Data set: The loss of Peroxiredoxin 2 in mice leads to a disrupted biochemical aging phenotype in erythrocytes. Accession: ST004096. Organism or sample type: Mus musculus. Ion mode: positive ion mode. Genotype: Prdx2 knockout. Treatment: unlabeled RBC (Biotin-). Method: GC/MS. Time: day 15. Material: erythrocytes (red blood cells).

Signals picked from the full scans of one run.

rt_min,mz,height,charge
12.02,299.1,3.5e5,1
12.02,73.1,1.3e6,-
12.02,147.1,4.6e5,-
12.07,75.0,6.5e5,-
12.07,117.1,4.6e5,1
12.07,55.2,3.6e5,-
12.07,129.1,3.3e5,-
12.15,132.0,3.7e5,-
12.16,73.1,1.7e6,-
12.16,117.1,1.3e6,1
12.16,75.0,9.2e5,1
12.16,341.3,7.0e5,1
12.16,129.1,5.5e5,-
12.16,132.1,5.2e5,-
12.16,55.1,4.2e5,-
12.16,145.2,3.5e5,-
12.42,92.1,3.8e6,1
12.42,91.1,2.8e6,-
12.42,302.3,6.5e5,1
12.42,57.2,4.9e5,-
12.42,133.2,3.6e5,1
12.42,105.1,3.1e5,-
12.60,75.1,5.9e5,1
12.60,79.1,4.0e5,-
12.63,258.2,4.5e5,1
12.72,72.6,3.3e5,-
13.07,92.1,4.1e6,1
13.07,91.1,3.0e6,-
13.07,57.2,5.9e5,-
13.07,330.4,5.7e5,1
13.07,55.1,4.3e5,-
13.07,133.2,3.6e5,-
13.07,71.1,3.4e5,-
13.07,105.1,3.2e5,-
13.11,149.1,3.3e5,1
13.38,147.1,3.9e5,-
14.18,206.4,3.3e5,-
14.40,72.4,3.9e5,-
14.51,206.1,3.5e5,-
14.54,72.4,3.1e5,-
14.62,72.4,3.6e5,-
14.72,374.4,2.2e6,1
14.72,333.4,2.1e6,1
14.72,359.4,1.7e6,1
14.72,373.4,1.3e6,-
14.72,124.2,9.0e5,-
14.72,166.2,6.0e5,-
14.72,152.2,5.1e5,-
14.72,167.2,4.9e5,-
14.72,464.4,4.3e5,1
14.72,125.2,1.3e6,-
14.72,76.1,1.2e6,-
14.72,151.2,1.1e6,-
14.72,165.2,1.0e6,-
14.72,164.2,8.2e5,-
14.72,332.4,8.2e5,-
14.72,150.2,7.9e5,-
14.72,261.3,7.7e5,-
14.72,113.1,7.4e5,-
14.72,139.2,6.2e5,-
14.72,218.3,5.9e5,-
14.72,260.3,5.8e5,-
14.72,153.2,5.0e5,-
14.72,138.2,4.7e5,-
14.72,358.3,4.5e5,-
14.72,112.1,4.4e5,-
14.72,99.1,4.4e5,-
14.72,98.1,3.9e5,-
14.73,192.2,4.4e5,-
14.73,221.3,4.1e5,-
14.73,280.6,3.5e5,-
14.73,328.3,4.0e6,-
14.73,327.3,1.7e6,-
14.73,128.0,1.5e6,-
14.73,443.4,1.5e6,1
14.73,104.1,8.1e5,-
14.73,366.9,7.9e5,-
14.73,245.3,6.7e5,-
14.73,202.3,5.4e5,-
14.73,204.3,4.8e5,-
14.73,241.3,4.8e5,-
14.73,339.4,4.1e5,-
14.73,182.2,4.0e5,-
14.73,211.0,3.7e5,-
14.73,154.2,3.7e5,-
14.73,324.6,3.5e5,-
14.73,183.2,3.3e5,-
14.73,231.2,3.3e5,-
14.73,129.0,2.8e7,1
14.73,73.0,1.6e7,-
14.73,329.4,1.5e7,1
14.73,368.4,9.6e6,1
14.73,75.0,9.4e6,-
14.73,95.1,9.3e6,1
14.73,121.1,7.6e6,1
14.73,119.1,7.2e6,-
14.73,145.1,7.1e6,-
14.73,57.1,6.8e6,1
14.73,55.1,6.4e6,-
14.73,107.1,6.3e6,-
14.73,81.1,6.1e6,-
14.73,105.0,6.0e6,-
14.73,69.1,6.0e6,-
14.73,93.1,5.5e6,-
14.73,71.1,5.3e6,-
14.73,353.4,5.2e6,1
14.73,159.1,4.9e6,-
14.73,133.1,4.8e6,-
14.73,109.1,4.5e6,-
14.73,147.1,4.5e6,-
14.73,91.0,4.4e6,-
14.73,67.1,4.2e6,-
14.73,120.1,4.0e6,-
14.73,79.1,3.9e6,-
14.73,255.3,3.8e6,1
14.73,135.2,3.5e6,1
14.73,143.1,3.5e6,-
14.73,247.3,3.4e6,1
14.73,161.2,3.3e6,-
14.73,213.2,3.2e6,-
14.73,83.1,2.9e6,1
14.73,160.2,2.8e6,-
14.73,458.4,2.6e6,1
14.73,123.1,2.6e6,-
14.73,146.2,2.6e6,-
14.73,117.1,2.4e6,-
14.73,163.2,2.2e6,-
14.73,74.1,2.2e6,-
14.73,149.2,2.2e6,-
14.73,106.1,2.1e6,-
14.73,217.3,1.9e6,-
14.73,203.2,1.8e6,-
14.73,199.2,1.8e6,-
14.73,173.2,1.8e6,-
14.73,94.2,1.8e6,-
14.73,108.1,1.7e6,-
14.73,132.1,1.7e6,-
14.73,157.1,1.7e6,-
14.73,118.1,1.7e6,-
14.73,144.2,1.7e6,-
14.73,111.1,1.6e6,-
14.73,275.3,1.6e6,1
14.73,92.1,1.6e6,-
14.73,175.2,1.6e6,-
14.73,219.3,1.5e6,-
14.73,148.2,1.5e6,-
14.73,77.1,1.5e6,-
14.73,215.2,1.5e6,-
14.73,201.2,1.4e6,-
14.73,189.2,1.4e6,-
14.73,134.2,1.4e6,-
14.73,116.2,1.4e6,-
14.73,158.1,1.4e6,-
14.73,155.1,1.3e6,-
14.73,127.2,1.3e6,-
14.73,185.2,1.2e6,1
14.73,115.1,1.2e6,-
14.73,177.2,1.2e6,-
14.73,233.2,1.1e6,-
14.73,301.3,1.1e6,1
14.73,171.2,1.1e6,-
14.73,193.2,1.1e6,-
14.73,162.2,1.1e6,-
14.73,137.2,1.1e6,-
14.73,205.3,1.1e6,-
14.73,259.3,1.1e6,-
14.73,326.4,1.0e6,-
14.73,56.2,1.0e6,-
14.73,246.3,1.0e6,-
14.73,274.4,1.0e6,-
14.73,82.2,9.9e5,-
14.73,187.2,9.9e5,-
14.73,214.3,9.8e5,-
14.73,191.2,9.6e5,-
14.73,142.1,9.4e5,-
14.73,174.2,9.2e5,-
14.73,68.1,9.1e5,-
14.73,80.2,8.8e5,-
14.73,110.2,8.7e5,-
14.73,206.3,8.7e5,-
14.73,197.2,8.4e5,-
14.73,70.2,8.4e5,-
14.73,227.2,8.3e5,-
14.73,367.5,8.2e5,-
14.73,179.2,8.2e5,-
14.73,273.3,8.1e5,-
14.73,169.2,7.6e5,-
14.73,103.1,7.1e5,-
14.73,181.2,7.0e5,-
14.73,229.2,7.0e5,1
14.73,200.2,6.6e5,-
14.73,172.1,6.5e5,-
14.73,340.4,6.4e5,-
14.73,78.2,6.4e5,-
14.73,141.2,6.1e5,-
14.73,195.2,5.8e5,-
14.73,216.2,5.8e5,-
14.73,89.1,5.7e5,-
14.73,220.3,5.7e5,-
14.73,352.5,5.7e5,-
